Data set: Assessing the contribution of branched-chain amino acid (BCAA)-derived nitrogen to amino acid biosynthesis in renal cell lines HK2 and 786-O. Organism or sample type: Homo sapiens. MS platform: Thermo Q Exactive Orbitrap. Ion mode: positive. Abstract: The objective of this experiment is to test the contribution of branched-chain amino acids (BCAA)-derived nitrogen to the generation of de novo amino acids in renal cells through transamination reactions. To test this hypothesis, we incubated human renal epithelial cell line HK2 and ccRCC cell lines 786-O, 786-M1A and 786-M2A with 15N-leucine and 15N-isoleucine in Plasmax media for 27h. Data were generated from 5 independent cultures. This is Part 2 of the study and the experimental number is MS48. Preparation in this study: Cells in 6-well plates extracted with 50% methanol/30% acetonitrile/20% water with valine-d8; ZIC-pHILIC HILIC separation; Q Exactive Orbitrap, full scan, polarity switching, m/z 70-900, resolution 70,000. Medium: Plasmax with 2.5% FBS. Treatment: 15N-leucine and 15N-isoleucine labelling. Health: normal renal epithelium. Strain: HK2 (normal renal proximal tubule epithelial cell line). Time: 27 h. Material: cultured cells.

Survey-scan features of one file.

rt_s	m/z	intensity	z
325	127.050	1.7e5	-
326	234.917	2.9e5	-
326	316.187	1.2e5	-
326	142.163	9.4e4	-
328	98.984	6.2e5	-
328	128.143	5.1e5	-
328	274.909	1.4e5	-
329	84.044	1.1e6	-
329	173.091	3.6e5	-
329	172.132	1.0e5	-
331	254.172	8.8e4	-
334	129.146	1.3e5	-
336	109.101	1.1e5	-
336	134.117	1.1e5	-
338	88.075	6.4e5	-
338	98.984	5.7e5	-
338	202.042	8.9e4	-
338	203.052	8.6e4	-
339	404.299	1.2e5	-
340	315.157	1.6e5	-
340	283.164	1.1e5	-
342	126.130	2.9e5	-
342	210.092	1.7e5	-
342	89.059	9.5e4	-
343	166.107	6.6e5	-
343	388.225	1.2e5	-
343	227.102	1.1e5	-
343	155.106	9.0e4	-
343	245.081	8.9e4	-
343	261.241	8.8e4	-
344	159.112	3.5e5	1
344	454.132	3.5e5	-
344	212.083	2.8e5	-
344	257.073	2.6e5	-
344	444.085	1.9e5	-
344	203.138	1.8e5	-
344	118.081	1.6e5	-
344	125.107	1.6e5	-
344	162.049	1.4e5	-
344	117.091	9.5e4	-
